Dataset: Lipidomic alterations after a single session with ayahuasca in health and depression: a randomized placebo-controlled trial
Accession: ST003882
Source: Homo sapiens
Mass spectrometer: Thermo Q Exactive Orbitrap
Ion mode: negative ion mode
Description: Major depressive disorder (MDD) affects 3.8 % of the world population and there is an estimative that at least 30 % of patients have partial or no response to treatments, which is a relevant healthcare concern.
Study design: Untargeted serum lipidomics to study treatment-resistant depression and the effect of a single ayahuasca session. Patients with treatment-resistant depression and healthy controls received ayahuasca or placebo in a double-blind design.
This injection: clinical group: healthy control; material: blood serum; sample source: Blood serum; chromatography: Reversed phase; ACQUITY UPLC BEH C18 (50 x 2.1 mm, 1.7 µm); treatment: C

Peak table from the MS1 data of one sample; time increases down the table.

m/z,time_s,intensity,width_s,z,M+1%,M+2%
213.077,432,6.5e4,10,-,-,-
168.030,433,8.3e4,66,-,-,-
375.293,433,7.9e4,7,-,-,-
127.996,433,7.6e4,9,-,-,-
347.878,433,7.6e4,34,-,-,-
237.950,433,7.5e4,10,-,-,-
249.149,433,9.3e4,12,-,-,-
391.316,433,8.5e4,15,-,-,-
131.061,433,7.1e4,11,-,-,-
617.322,433,6.9e4,5,-,-,-
141.012,434,2.7e5,25,-,-,-
282.971,434,1.1e5,54,-,-,-
569.222,434,1.0e5,40,-,-,-
217.108,434,8.9e4,32,-,-,-
405.273,434,6.9e4,7,-,-,-
316.925,434,6.7e4,7,-,-,-
131.035,434,6.7e4,3,-,-,-
139.023,434,6.6e4,4,-,-,-
269.139,434,6.6e4,5,-,-,-
189.980,434,6.4e4,4,-,-,-
227.092,435,7.9e4,15,-,-,-
372.865,435,6.9e4,7,-,-,-
216.916,436,1.2e5,7,-,-,-
142.012,436,6.3e4,17,-,-,-
217.020,436,6.2e4,6,-,-,-
580.362,436,8.0e4,8,-,-,-
171.066,437,9.7e4,27,-,-,-
391.305,437,6.5e4,11,-,-,-
290.906,438,7.8e4,19,-,-,-
522.239,438,7.5e4,35,-,-,-
245.103,438,7.3e4,15,-,-,-
169.017,438,6.9e4,8,-,-,-
118.918,438,6.5e4,10,-,-,-
331.176,439,7.9e4,7,-,-,-
418.913,439,7.5e4,10,-,-,-
457.998,439,6.9e4,9,-,-,-
490.873,439,8.7e4,9,-,-,-
229.045,440,7.6e4,37,-,-,-
172.962,440,7.1e4,6,-,-,-
419.229,440,6.5e4,4,-,-,-
